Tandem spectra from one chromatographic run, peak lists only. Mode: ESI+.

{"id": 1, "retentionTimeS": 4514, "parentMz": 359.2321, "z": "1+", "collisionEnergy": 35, "ions": [[148.1086,10],[172.1327,4],[174.1909,3],[188.1357,3],[190.0737,3],[191.1085,3],[193.0845,5],[205.1125,10],[256.1676,6],[272.2061,27],[276.2359,3],[282.2877,8],[296.2288,5],[300.1959,52],[314.3086,4],[324.3609,12],[341.2864,39],[342.2698,100]]}

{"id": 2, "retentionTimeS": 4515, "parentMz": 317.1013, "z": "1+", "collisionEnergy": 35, "ions": [[231.0572,8],[232.1782,11],[233.0799,100]]}

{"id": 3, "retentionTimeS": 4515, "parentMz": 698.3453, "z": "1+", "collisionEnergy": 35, "ions": [[223.1436,3],[233.1236,2],[239.2762,2],[274.2307,14],[308.2299,8],[391.3900,78],[407.4045,4],[423.3152,2],[425.2945,23],[448.4762,2],[466.2720,3],[551.4248,100],[552.3925,2],[554.1545,5],[554.9167,8],[569.2720,38],[623.3787,16],[680.4580,8]]}

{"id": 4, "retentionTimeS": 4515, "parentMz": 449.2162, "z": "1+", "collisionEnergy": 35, "ions": [[245.2176,10],[259.2194,3],[287.1938,3],[321.2491,4],[325.2728,3],[327.2269,3],[329.3027,9],[331.3506,3],[335.2213,3],[339.1704,6],[351.2781,3],[353.2006,8],[371.1802,26],[381.3356,13],[389.4257,5],[399.2461,40],[413.3216,9],[431.2503,100]]}

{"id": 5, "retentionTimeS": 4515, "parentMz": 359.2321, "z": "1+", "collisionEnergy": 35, "ions": [[148.1105,9],[172.1505,2],[174.1317,3],[188.1142,4],[189.2012,3],[191.0811,3],[193.1683,8],[205.0811,10],[256.1931,6],[272.2162,26],[276.2108,3],[282.2755,7],[288.2442,3],[296.2266,4],[300.1963,54],[324.3177,10],[341.3569,44],[342.2816,100]]}

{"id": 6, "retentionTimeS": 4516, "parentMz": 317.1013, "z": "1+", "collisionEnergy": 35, "ions": [[231.0449,9],[232.2011,9],[233.0556,100]]}

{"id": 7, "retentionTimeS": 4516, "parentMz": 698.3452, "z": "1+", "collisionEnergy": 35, "ions": [[223.2363,3],[233.0826,2],[274.1409,17],[308.1573,7],[313.2159,2],[373.3086,7],[391.3342,87],[407.4051,6],[425.3721,29],[448.4000,4],[466.2929,3],[551.4099,100],[552.1863,3],[554.5723,11],[569.3302,42],[623.4573,17],[679.8060,2],[680.5965,6]]}

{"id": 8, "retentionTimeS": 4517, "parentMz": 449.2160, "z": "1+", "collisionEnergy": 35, "ions": [[245.1212,9],[259.1925,4],[287.2276,4],[311.2564,3],[321.2274,4],[325.2400,4],[329.2022,8],[335.2598,4],[339.3247,6],[343.2415,3],[353.2832,8],[363.2747,4],[371.2276,30],[381.2666,10],[389.3095,6],[399.2433,37],[413.1920,9],[431.2136,100]]}

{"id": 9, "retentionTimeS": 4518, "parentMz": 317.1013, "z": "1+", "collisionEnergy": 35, "ions": [[231.0495,10],[232.2293,11],[233.0521,100]]}

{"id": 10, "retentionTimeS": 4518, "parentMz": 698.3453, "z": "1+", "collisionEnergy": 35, "ions": [[223.1587,4],[233.1069,2],[274.2094,16],[308.1817,8],[355.4004,2],[373.4224,6],[391.3418,85],[407.4216,4],[425.2646,25],[448.3423,2],[449.3409,2],[551.4337,100],[552.4031,3],[554.5693,11],[569.3268,41],[623.5132,17],[654.5242,2],[680.5396,10]]}

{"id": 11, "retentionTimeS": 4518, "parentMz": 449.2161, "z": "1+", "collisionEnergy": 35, "ions": [[245.1252,9],[287.2402,5],[306.3198,4],[311.3018,5],[321.2919,3],[327.1630,4],[329.2801,8],[335.2707,3],[339.3667,7],[341.3356,3],[353.1991,9],[363.2194,4],[371.1396,25],[381.2821,11],[389.3299,7],[399.2318,36],[413.2198,8],[431.2757,100]]}

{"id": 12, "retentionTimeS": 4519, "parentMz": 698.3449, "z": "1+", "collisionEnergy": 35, "ions": [[223.1130,4],[233.1082,3],[239.2745,2],[274.1012,17],[308.1759,7],[373.3666,5],[391.3961,83],[407.4061,4],[425.3770,27],[448.4185,3],[466.2629,3],[533.3539,2],[551.4319,100],[554.2748,7],[554.8929,10],[569.3244,41],[623.4439,15],[680.3965,11]]}

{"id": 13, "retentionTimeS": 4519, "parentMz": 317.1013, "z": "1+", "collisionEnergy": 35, "ions": [[231.0658,9],[232.2364,10],[233.0501,100]]}

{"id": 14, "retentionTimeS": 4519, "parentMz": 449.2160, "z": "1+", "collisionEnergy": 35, "ions": [[245.2067,10],[259.2079,3],[287.1092,7],[297.2954,3],[311.2446,4],[321.1702,5],[325.2065,4],[329.2066,7],[339.2326,8],[353.1918,7],[363.1588,3],[371.1199,26],[381.3452,10],[389.4105,5],[395.3672,4],[399.2773,38],[413.1492,10],[431.2227,100]]}

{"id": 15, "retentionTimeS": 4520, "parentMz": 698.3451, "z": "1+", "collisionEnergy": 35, "ions": [[223.0728,5],[233.0582,3],[237.1213,2],[274.1954,17],[308.1528,7],[373.4066,8],[391.3557,89],[407.3701,3],[423.3555,2],[425.3221,25],[448.4526,3],[466.1661,4],[551.3773,100],[554.4826,12],[569.2811,40],[623.4675,20],[654.6507,2],[680.4620,8]]}

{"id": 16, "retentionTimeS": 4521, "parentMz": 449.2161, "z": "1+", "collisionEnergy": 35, "ions": [[245.1755,12],[259.3129,4],[287.1926,6],[306.2370,5],[321.3099,5],[325.2192,4],[327.1869,3],[329.2266,7],[331.2429,4],[335.3525,3],[339.1617,10],[353.2333,8],[371.1996,26],[381.2489,12],[389.3529,5],[399.2610,36],[413.1443,10],[431.1990,100]]}

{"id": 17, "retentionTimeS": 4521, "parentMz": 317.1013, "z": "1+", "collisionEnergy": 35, "ions": [[231.0692,10],[232.1650,11],[233.0584,100]]}

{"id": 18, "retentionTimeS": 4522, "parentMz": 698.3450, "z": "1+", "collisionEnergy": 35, "ions": [[223.0725,3],[233.0540,3],[274.0575,17],[308.1064,8],[373.3640,6],[391.3613,91],[407.3344,4],[425.2414,28],[448.3109,3],[466.3782,3],[551.4349,100],[552.3598,2],[554.4933,12],[569.2852,46],[623.4856,17],[654.4798,3],[679.8600,2],[680.5825,9]]}

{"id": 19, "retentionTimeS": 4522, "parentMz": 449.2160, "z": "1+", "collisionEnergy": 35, "ions": [[154.9668,4],[245.1165,12],[287.1329,9],[306.2781,7],[321.2440,4],[325.2001,6],[329.2646,8],[331.3538,5],[335.1877,5],[339.3047,9],[353.2336,8],[371.1610,28],[381.2893,12],[389.3730,7],[395.3923,5],[399.2889,37],[413.1990,12],[431.2237,100]]}

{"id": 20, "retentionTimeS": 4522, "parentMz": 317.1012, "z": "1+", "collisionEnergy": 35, "ions": [[231.0900,9],[232.0068,7],[233.0058,100]]}

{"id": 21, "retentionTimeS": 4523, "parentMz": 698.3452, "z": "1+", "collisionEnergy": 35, "ions": [[223.1860,3],[233.1216,3],[274.0820,19],[308.1724,8],[373.3726,9],[391.3193,91],[407.4118,4],[425.3022,28],[448.3914,3],[466.2493,4],[551.4045,100],[554.1871,5],[554.7971,7],[569.2932,43],[623.5003,16],[654.4244,2],[679.8894,2],[680.5571,8]]}

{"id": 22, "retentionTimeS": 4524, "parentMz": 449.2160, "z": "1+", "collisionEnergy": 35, "ions": [[245.1268,11],[287.2069,8],[306.2320,5],[311.2433,4],[321.3147,5],[325.2682,5],[329.2850,8],[335.3745,3],[339.2674,9],[353.2881,9],[363.4002,3],[371.2028,25],[381.3286,11],[389.2690,6],[395.3268,3],[399.3478,35],[413.2996,11],[431.2577,100]]}

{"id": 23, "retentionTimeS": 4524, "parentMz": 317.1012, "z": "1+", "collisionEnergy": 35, "ions": [[231.0969,10],[232.0272,8],[233.0435,100]]}

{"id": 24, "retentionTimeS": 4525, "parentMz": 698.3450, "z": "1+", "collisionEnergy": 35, "ions": [[223.1562,4],[233.0968,4],[239.1663,2],[265.0985,2],[274.1289,20],[308.1436,7],[391.3784,89],[407.4235,4],[425.3137,26],[448.4178,3],[466.3276,4],[551.3959,100],[554.4942,10],[569.3640,48],[623.4417,21],[654.5224,2],[679.9078,2],[680.5320,9]]}

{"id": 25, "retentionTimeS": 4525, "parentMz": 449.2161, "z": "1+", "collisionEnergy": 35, "ions": [[245.1017,10],[287.1665,10],[306.2398,8],[314.8054,3],[325.2487,5],[327.0546,5],[329.2650,7],[331.2598,4],[339.2491,7],[343.3306,4],[353.2567,6],[363.2610,3],[371.1880,24],[381.3315,8],[389.3002,5],[399.2730,35],[413.1559,10],[431.2567,100]]}

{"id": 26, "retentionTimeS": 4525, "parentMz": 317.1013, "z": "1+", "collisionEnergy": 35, "ions": [[231.0457,10],[232.2419,11],[233.0569,100]]}

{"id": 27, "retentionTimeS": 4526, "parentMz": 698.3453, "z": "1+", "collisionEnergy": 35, "ions": [[223.1317,3],[233.1299,3],[274.0864,19],[279.2653,2],[308.2033,9],[373.3781,7],[391.3567,83],[407.3293,4],[425.3661,27],[448.2812,3],[466.1120,4],[551.3826,100],[552.3773,2],[554.7604,4],[569.3712,36],[623.4620,14],[654.5438,3],[680.3810,12]]}

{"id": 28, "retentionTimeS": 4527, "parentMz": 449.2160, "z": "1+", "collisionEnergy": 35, "ions": [[245.1767,11],[259.0786,3],[287.1589,9],[306.1042,5],[314.7610,5],[321.1441,4],[325.2429,6],[329.2218,7],[331.3856,4],[339.3347,7],[343.2483,3],[353.1216,8],[371.1282,24],[381.2945,9],[389.2975,6],[399.3263,32],[413.3261,9],[431.2417,100]]}

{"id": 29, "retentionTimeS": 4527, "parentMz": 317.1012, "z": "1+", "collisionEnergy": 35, "ions": [[231.0792,9],[232.0305,8],[233.0271,100],[249.1178,1]]}

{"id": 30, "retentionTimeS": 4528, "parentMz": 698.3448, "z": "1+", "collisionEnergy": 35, "ions": [[223.1725,4],[233.1156,3],[274.1128,17],[308.1814,8],[373.2983,5],[391.3483,92],[407.4514,6],[425.3503,29],[448.3610,5],[466.2737,4],[551.4040,100],[554.1713,3],[554.8705,3],[569.3210,40],[623.3431,21],[654.6148,4],[679.8176,4],[680.5432,12]]}

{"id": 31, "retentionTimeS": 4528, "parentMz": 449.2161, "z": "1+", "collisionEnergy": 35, "ions": [[245.1304,9],[287.1676,8],[306.1984,7],[321.2626,4],[325.3135,5],[329.2508,8],[339.2723,8],[343.1836,5],[353.2206,8],[363.2748,4],[370.6932,4],[371.3069,22],[381.3233,9],[389.3745,5],[395.3046,4],[399.2516,36],[413.1649,11],[431.2271,100]]}

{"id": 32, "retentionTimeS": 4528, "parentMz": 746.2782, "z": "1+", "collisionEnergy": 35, "ions": [[231.1982,15],[486.3221,16],[493.4702,16],[499.4324,27],[503.3958,28],[509.6829,19],[577.8736,16],[580.6567,23],[590.4500,23],[599.0490,28],[678.4182,19],[700.4469,29],[701.7574,24],[714.3630,19],[717.7514,24],[719.1017,18],[727.4649,100],[728.3569,64]]}

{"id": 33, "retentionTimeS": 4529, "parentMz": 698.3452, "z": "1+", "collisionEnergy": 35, "ions": [[223.2027,3],[232.9959,3],[239.2038,3],[274.1863,18],[308.1314,7],[373.3915,7],[391.3065,92],[407.4343,5],[423.2167,2],[425.3091,28],[466.4002,3],[551.3847,100],[554.3965,3],[569.2900,42],[623.4316,18],[654.4330,4],[679.8550,3],[680.5129,12]]}

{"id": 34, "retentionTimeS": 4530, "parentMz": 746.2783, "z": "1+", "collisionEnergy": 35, "ions": [[383.3040,58],[385.4282,42],[439.4666,93],[503.6682,55],[507.2323,46],[559.6996,62],[567.6296,63],[577.6743,49],[627.2977,65],[631.0135,43],[662.7977,81],[683.8646,60],[684.7791,64],[699.7425,68],[714.1810,49],[722.2068,47],[727.5320,100],[728.5518,76]]}

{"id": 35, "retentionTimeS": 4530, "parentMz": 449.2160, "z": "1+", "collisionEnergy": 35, "ions": [[245.1542,11],[287.1159,11],[306.2614,5],[321.3302,4],[325.2685,5],[327.2697,3],[329.3009,6],[331.2541,3],[339.2259,7],[343.2006,4],[353.2792,7],[371.1220,28],[381.2683,9],[389.2940,7],[399.2447,36],[413.2603,10],[417.3043,4],[431.2422,100]]}

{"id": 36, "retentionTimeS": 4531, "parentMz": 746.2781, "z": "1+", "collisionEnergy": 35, "ions": [[310.7147,32],[342.4236,26],[435.5320,35],[465.1606,30],[533.5174,24],[552.4874,24],[585.6483,25],[638.4813,24],[644.4385,26],[681.1567,21],[683.7217,21],[685.5443,30],[686.6807,45],[700.7149,24],[701.9022,34],[715.4506,71],[727.5766,52],[728.5078,100]]}

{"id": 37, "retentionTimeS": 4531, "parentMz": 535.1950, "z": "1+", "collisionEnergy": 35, "ions": [[163.0352,50],[176.9729,47],[179.1206,9],[291.3207,7],[323.1587,9],[341.1302,19],[343.1445,6],[373.1417,100],[392.2823,7],[474.6736,6],[476.3027,19],[489.0853,33],[490.5225,8],[491.2654,29],[516.5383,17],[517.3187,19],[520.2101,12],[525.7591,7]]}

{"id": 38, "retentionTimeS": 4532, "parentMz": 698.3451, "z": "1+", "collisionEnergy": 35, "ions": [[223.1238,3],[233.0922,2],[274.1475,18],[289.8520,2],[308.2130,9],[391.3334,88],[407.3083,5],[423.4077,2],[425.4412,21],[448.4436,4],[466.1811,3],[533.4855,2],[551.3964,100],[569.4105,44],[623.3896,20],[654.4919,7],[679.6877,2],[680.5458,12]]}

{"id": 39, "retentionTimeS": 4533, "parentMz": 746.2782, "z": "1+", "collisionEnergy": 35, "ions": [[270.0841,29],[403.3547,22],[459.4305,24],[522.3188,23],[570.6727,22],[599.3678,37],[615.2944,45],[616.4352,23],[646.7584,22],[685.3986,48],[686.4442,36],[702.5984,56],[709.4981,27],[711.6522,26],[717.6699,30],[727.3873,67],[728.4660,100],[729.8595,20]]}

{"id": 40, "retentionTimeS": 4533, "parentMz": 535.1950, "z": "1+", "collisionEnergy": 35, "ions": [[163.0597,37],[177.0754,45],[178.9995,8],[199.1276,3],[291.2535,8],[323.2859,5],[341.2454,16],[343.0742,3],[373.1379,100],[474.2569,3],[476.1486,15],[489.1944,20],[491.3084,30],[499.2817,6],[516.4620,6],[517.3381,19],[520.1026,7],[526.0324,4]]}

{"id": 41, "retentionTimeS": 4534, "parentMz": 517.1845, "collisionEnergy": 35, "ions": [[160.9968,4],[163.1145,2],[177.0384,53],[199.1545,6],[231.1694,2],[259.0718,2],[271.1597,2],[291.1736,40],[295.1511,3],[323.1016,64],[337.2413,1],[355.2152,11],[374.0598,1],[393.1437,5],[453.2679,4],[485.2613,100],[498.3666,1],[499.3574,4]]}

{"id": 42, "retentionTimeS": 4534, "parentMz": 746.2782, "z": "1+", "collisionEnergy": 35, "ions": [[231.2000,12],[369.1736,13],[420.0701,17],[490.9034,20],[499.2164,13],[514.4152,14],[518.3671,14],[538.3856,19],[588.5811,13],[628.6519,14],[650.0587,13],[673.5247,13],[683.5740,24],[685.6411,25],[714.5652,25],[718.1960,26],[727.3391,29],[728.5336,100]]}

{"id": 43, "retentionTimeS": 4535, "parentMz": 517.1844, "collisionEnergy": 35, "ions": [[161.0876,3],[163.0811,1],[177.0856,53],[199.0191,5],[231.0403,3],[259.0804,1],[271.2283,3],[291.1273,42],[295.1487,2],[321.2409,1],[323.1461,60],[347.0674,1],[355.2040,10],[393.2871,3],[453.1962,3],[471.3752,2],[485.2607,100],[499.3200,3]]}

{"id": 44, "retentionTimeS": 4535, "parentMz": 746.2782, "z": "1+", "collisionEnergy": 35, "ions": [[344.3850,18],[384.1339,27],[389.2905,16],[404.7341,25],[489.2493,18],[504.4489,16],[518.8489,28],[538.7836,38],[577.6827,20],[623.5706,19],[633.4128,16],[676.9108,19],[684.8428,17],[701.9406,34],[703.0745,20],[728.6104,100],[729.5690,80],[737.8835,32]]}

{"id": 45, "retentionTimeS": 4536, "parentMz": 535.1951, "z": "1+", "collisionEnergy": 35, "ions": [[163.0219,57],[177.0589,41],[179.0913,6],[285.2401,4],[291.2381,8],[309.0993,5],[323.2889,8],[341.2588,9],[343.2735,3],[373.0723,100],[451.2238,3],[476.1934,17],[489.1518,17],[491.2748,23],[516.5333,7],[517.3146,12],[520.1885,14],[526.5746,2]]}

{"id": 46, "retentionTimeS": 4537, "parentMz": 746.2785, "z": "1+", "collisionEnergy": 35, "ions": [[309.0024,20],[349.7931,23],[377.4562,19],[503.4516,23],[571.8013,24],[574.5664,24],[584.5429,26],[600.3897,20],[602.0400,21],[617.8237,18],[663.3531,34],[667.7435,27],[669.3158,20],[671.2700,23],[672.7836,24],[727.4795,100],[728.4265,30],[729.3680,53]]}

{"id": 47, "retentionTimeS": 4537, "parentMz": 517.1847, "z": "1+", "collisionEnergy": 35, "ions": [[161.1269,5],[177.0363,53],[199.0723,5],[231.2024,2],[259.1356,1],[263.0621,1],[271.1149,3],[291.2676,40],[295.2523,4],[321.2083,2],[323.1381,57],[337.2147,1],[354.4387,2],[355.0941,12],[393.2068,5],[453.2427,2],[485.2753,100],[499.3576,3]]}

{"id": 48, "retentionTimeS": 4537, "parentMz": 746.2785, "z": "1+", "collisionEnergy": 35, "ions": [[372.3994,18],[373.2208,18],[455.3256,22],[493.2853,22],[536.2380,18],[584.6611,23],[603.8356,16],[617.5041,19],[658.3196,30],[679.4778,21],[682.6066,15],[685.5157,23],[693.6435,17],[718.7448,15],[728.7359,94],[729.6513,100],[731.3916,32],[732.2968,16]]}

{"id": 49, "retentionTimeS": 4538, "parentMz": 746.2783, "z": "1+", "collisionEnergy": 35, "ions": [[224.9791,17],[284.1421,36],[314.2552,16],[442.3680,13],[444.4272,24],[493.3183,32],[522.9955,13],[537.8316,41],[540.4188,16],[551.2820,17],[604.3827,26],[607.4623,15],[618.8345,13],[647.9233,21],[666.4139,22],[685.4597,13],[727.8885,100],[728.8398,58]]}

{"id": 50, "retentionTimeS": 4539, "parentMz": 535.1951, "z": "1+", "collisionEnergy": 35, "ions": [[163.0725,58],[176.9608,44],[179.0526,8],[199.2300,3],[291.1373,8],[309.2484,8],[323.0501,8],[341.1923,14],[355.1642,3],[373.1255,100],[474.1666,3],[476.2944,13],[489.2388,17],[491.1865,18],[499.5741,3],[516.4193,7],[517.2926,11],[520.2719,5]]}

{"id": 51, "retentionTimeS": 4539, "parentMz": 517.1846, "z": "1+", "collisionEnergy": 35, "ions": [[161.0206,4],[163.1011,1],[177.0188,54],[199.1938,6],[231.2332,2],[263.1584,1],[271.2383,1],[277.1962,1],[291.1534,44],[295.2729,3],[321.2738,1],[323.1870,66],[355.0636,12],[393.1538,5],[453.1947,3],[471.3103,2],[485.2377,100],[499.1801,5]]}

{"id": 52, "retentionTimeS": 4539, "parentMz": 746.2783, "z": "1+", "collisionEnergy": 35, "ions": [[213.1841,11],[271.1248,18],[400.1067,14],[419.1088,15],[484.4522,11],[494.3745,13],[506.2480,11],[538.1464,12],[551.8040,16],[625.4162,21],[627.6702,14],[671.5391,14],[699.0165,16],[703.0209,18],[712.5322,15],[715.6063,35],[728.6485,88],[729.4158,100]]}

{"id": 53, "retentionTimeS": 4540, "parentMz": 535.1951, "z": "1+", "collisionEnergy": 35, "ions": [[162.9857,55],[176.9911,49],[179.1311,7],[285.3085,4],[291.2068,12],[309.3160,6],[323.2366,5],[341.1821,13],[343.1787,3],[373.0415,100],[475.6857,3],[476.3281,9],[489.1953,11],[491.3651,21],[502.3116,3],[516.5567,9],[517.4240,17],[520.3467,3]]}

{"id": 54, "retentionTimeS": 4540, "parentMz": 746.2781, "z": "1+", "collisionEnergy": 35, "ions": [[269.2425,30],[370.7178,39],[433.3923,26],[475.6714,32],[521.7184,28],[531.8798,24],[568.5732,46],[573.4822,29],[604.0167,25],[625.3984,24],[641.4941,23],[647.6818,32],[699.6677,49],[708.6644,44],[710.5812,45],[727.5378,92],[728.4922,100],[729.1572,25]]}

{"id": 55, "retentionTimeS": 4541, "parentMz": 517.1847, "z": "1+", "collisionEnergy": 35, "ions": [[160.9607,4],[177.0831,52],[199.1310,5],[231.1739,3],[263.1736,1],[271.1199,2],[277.2409,2],[291.1435,39],[295.1960,4],[321.1356,2],[323.2238,61],[337.1152,1],[354.9884,14],[393.2393,4],[453.1772,3],[485.2626,100],[498.7941,2],[499.4000,3]]}

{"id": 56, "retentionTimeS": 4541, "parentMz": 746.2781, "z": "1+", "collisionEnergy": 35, "ions": [[382.4374,14],[471.0667,13],[528.9628,15],[540.4965,19],[541.2686,19],[547.3917,15],[548.6513,13],[585.5210,14],[592.5565,19],[607.7811,13],[617.4734,19],[701.6456,19],[702.7916,17],[711.5158,13],[714.8847,17],[728.4168,81],[729.4798,100],[730.6182,28]]}

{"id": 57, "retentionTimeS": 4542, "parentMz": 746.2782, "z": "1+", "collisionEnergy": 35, "ions": [[313.7651,17],[443.2702,12],[503.1820,20],[509.5175,11],[511.3672,12],[516.5657,13],[522.4849,10],[538.3555,12],[548.7017,12],[583.9968,19],[617.2758,10],[670.6032,13],[685.9711,18],[714.3135,19],[718.3774,11],[727.6422,100],[728.5327,27],[729.4679,26]]}

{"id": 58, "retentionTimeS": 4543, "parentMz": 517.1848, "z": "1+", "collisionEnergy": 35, "ions": [[149.0804,1],[161.0597,4],[176.9890,51],[199.1490,6],[231.1202,3],[271.1714,3],[277.0809,3],[291.2412,40],[295.2201,3],[321.2574,2],[323.1204,61],[337.1728,1],[355.1528,9],[393.1841,5],[453.1815,3],[471.4897,1],[485.2490,100],[499.4879,3]]}

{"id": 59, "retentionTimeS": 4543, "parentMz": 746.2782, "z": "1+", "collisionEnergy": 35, "ions": [[341.2217,25],[375.8025,21],[428.1295,24],[546.6536,25],[547.5323,20],[553.4351,23],[591.4384,19],[599.6674,20],[618.0331,48],[659.9247,19],[671.5455,31],[672.6918,20],[702.5838,27],[703.5099,24],[704.3185,20],[715.6567,99],[728.5829,43],[729.4323,100]]}

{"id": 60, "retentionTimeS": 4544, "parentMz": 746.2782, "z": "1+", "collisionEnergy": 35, "ions": [[226.9900,18],[367.3221,20],[450.2302,24],[490.5367,19],[501.7678,21],[505.7642,33],[513.1840,27],[528.3158,17],[556.1096,16],[585.6873,23],[591.7048,27],[701.7153,17],[710.8524,25],[713.6389,16],[715.3483,20],[727.5220,100],[728.4331,79],[729.7162,46]]}

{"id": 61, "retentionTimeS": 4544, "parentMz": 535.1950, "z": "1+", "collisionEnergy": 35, "ions": [[163.0686,45],[177.0405,36],[179.1432,7],[187.1462,3],[291.2773,7],[309.2412,9],[323.2392,6],[341.1766,8],[373.1425,100],[462.2275,2],[474.3457,3],[476.0563,4],[489.2253,14],[491.2278,11],[516.4219,10],[517.3116,20],[518.4271,3],[520.1607,5]]}

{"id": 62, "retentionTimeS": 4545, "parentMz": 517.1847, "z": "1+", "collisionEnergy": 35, "ions": [[161.0151,3],[163.0398,2],[174.9890,1],[177.0182,51],[199.1464,6],[231.1776,1],[271.2136,1],[277.0883,1],[291.2297,38],[295.2388,2],[321.2332,1],[323.1266,62],[355.1780,10],[393.1827,3],[453.3472,3],[471.2563,3],[485.2709,100],[499.2930,3]]}

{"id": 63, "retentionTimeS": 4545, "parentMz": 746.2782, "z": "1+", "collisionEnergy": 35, "ions": [[325.1322,31],[327.2385,22],[343.3826,23],[447.3376,23],[451.0922,23],[485.4481,40],[557.0539,23],[568.4767,24],[600.9981,53],[630.6426,39],[655.4540,31],[658.2138,55],[664.9367,23],[701.2603,60],[714.2968,23],[728.4243,72],[729.3068,100],[730.8171,39]]}

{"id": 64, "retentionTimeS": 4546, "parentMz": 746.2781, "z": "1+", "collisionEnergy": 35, "ions": [[276.0962,42],[293.0674,13],[411.1625,16],[480.4246,15],[484.3842,16],[485.5325,21],[499.5546,17],[521.0566,14],[523.5623,22],[538.4861,28],[585.5765,15],[591.4240,52],[617.7048,19],[650.0052,13],[673.5522,13],[688.5689,14],[727.5376,90],[728.5128,100]]}

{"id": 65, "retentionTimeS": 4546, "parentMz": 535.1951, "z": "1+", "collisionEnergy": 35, "ions": [[163.0589,47],[177.0060,40],[179.0755,8],[199.1102,3],[285.1641,7],[291.2377,14],[309.3058,7],[323.1956,10],[341.3782,8],[354.6669,3],[373.0413,100],[476.3952,7],[489.1159,14],[491.1428,15],[499.4858,3],[516.7021,12],[517.3255,15],[520.0976,4]]}

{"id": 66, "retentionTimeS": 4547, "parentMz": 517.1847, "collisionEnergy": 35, "ions": [[161.0782,3],[162.9321,1],[177.0278,51],[199.0401,6],[231.0142,2],[259.1921,3],[271.0688,2],[277.2597,1],[291.1273,45],[295.2195,3],[323.1335,66],[355.0255,16],[393.2808,6],[453.2401,4],[471.2673,2],[485.2457,100],[498.6087,2],[499.4892,5]]}

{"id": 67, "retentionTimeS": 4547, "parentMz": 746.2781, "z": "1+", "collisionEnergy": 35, "ions": [[253.9315,12],[423.2147,19],[467.3674,12],[523.9701,12],[534.4395,13],[549.3488,14],[555.3173,15],[589.6840,24],[592.4314,27],[599.4117,22],[602.4765,11],[617.2662,17],[687.1834,12],[715.4470,14],[728.4958,49],[729.4986,100],[730.1393,19],[732.3021,39]]}

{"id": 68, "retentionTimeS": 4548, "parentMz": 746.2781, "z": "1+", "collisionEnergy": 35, "ions": [[296.3027,32],[501.6010,34],[521.4460,23],[523.3615,29],[530.4199,33],[567.5948,71],[571.1416,31],[590.4938,40],[591.4090,69],[592.3914,47],[613.5064,43],[617.3651,44],[619.2479,33],[643.5125,33],[683.8114,26],[716.6254,24],[727.6884,100],[728.6151,89]]}

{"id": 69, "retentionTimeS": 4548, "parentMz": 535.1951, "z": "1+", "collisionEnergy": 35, "ions": [[163.0070,41],[177.1123,45],[179.1329,7],[285.3478,4],[291.2640,3],[309.3624,4],[323.1954,5],[341.2082,14],[355.0299,5],[373.1622,100],[392.3618,3],[476.4285,4],[489.0491,7],[491.4908,3],[509.5246,4],[516.5698,18],[517.5219,25],[525.7231,3]]}

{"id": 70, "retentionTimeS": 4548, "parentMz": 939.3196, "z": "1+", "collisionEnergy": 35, "ions": [[279.3136,22],[360.1401,20],[547.4494,26],[564.5333,21],[605.1419,20],[649.4860,22],[791.8108,26],[809.6081,22],[858.3560,33],[879.9214,28],[892.9210,32],[894.4537,23],[902.2424,21],[903.3231,67],[909.0650,22],[917.4171,20],[920.2385,48],[921.2205,100]]}

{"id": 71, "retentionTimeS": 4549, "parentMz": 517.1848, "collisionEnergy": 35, "ions": [[160.9844,3],[163.1258,3],[177.0488,51],[199.1652,7],[231.0874,2],[263.1149,3],[271.1311,3],[291.1296,43],[295.2236,4],[321.2133,2],[323.1661,60],[355.0596,16],[393.2202,2],[453.2492,6],[470.8823,4],[485.2824,100],[498.3509,3],[499.4725,9]]}

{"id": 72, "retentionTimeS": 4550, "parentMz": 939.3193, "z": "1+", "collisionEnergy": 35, "ions": [[327.2361,37],[493.0641,27],[618.4368,23],[631.2997,21],[689.5300,27],[738.5615,24],[768.0350,25],[787.2644,26],[806.9830,44],[856.3651,25],[858.1720,61],[863.6229,25],[876.3386,21],[902.3604,51],[911.1077,37],[915.9531,20],[920.4711,100],[921.5512,54]]}

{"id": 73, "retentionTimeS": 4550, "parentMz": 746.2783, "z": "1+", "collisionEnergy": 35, "ions": [[274.2650,24],[315.8729,25],[337.4037,30],[368.2869,20],[456.4402,21],[475.3027,53],[499.4519,24],[521.5244,49],[591.6740,34],[599.4075,24],[623.2569,22],[642.7043,41],[651.6862,37],[707.5206,21],[714.2958,20],[727.5347,100],[728.2574,42],[729.2364,33]]}

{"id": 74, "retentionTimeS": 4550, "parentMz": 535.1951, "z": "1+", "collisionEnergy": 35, "ions": [[163.1465,48],[177.0365,52],[291.1855,5],[307.2524,6],[309.2424,6],[341.0402,8],[373.0677,100],[391.3592,5],[404.8624,5],[422.1307,6],[442.9911,6],[477.4445,9],[491.3322,8],[497.6526,7],[499.3327,8],[516.4463,17],[517.3039,53],[526.1246,21]]}

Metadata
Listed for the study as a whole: Petroselinum crispum, blank sample
Instrument: LTQ-FT (Thermo Fisher Scientific)
Sample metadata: cultivar: Paramount; treatment: cultivation shelf grown; organism: Petroselinum crispum
Project: LC-MS analysis of parsley
Repository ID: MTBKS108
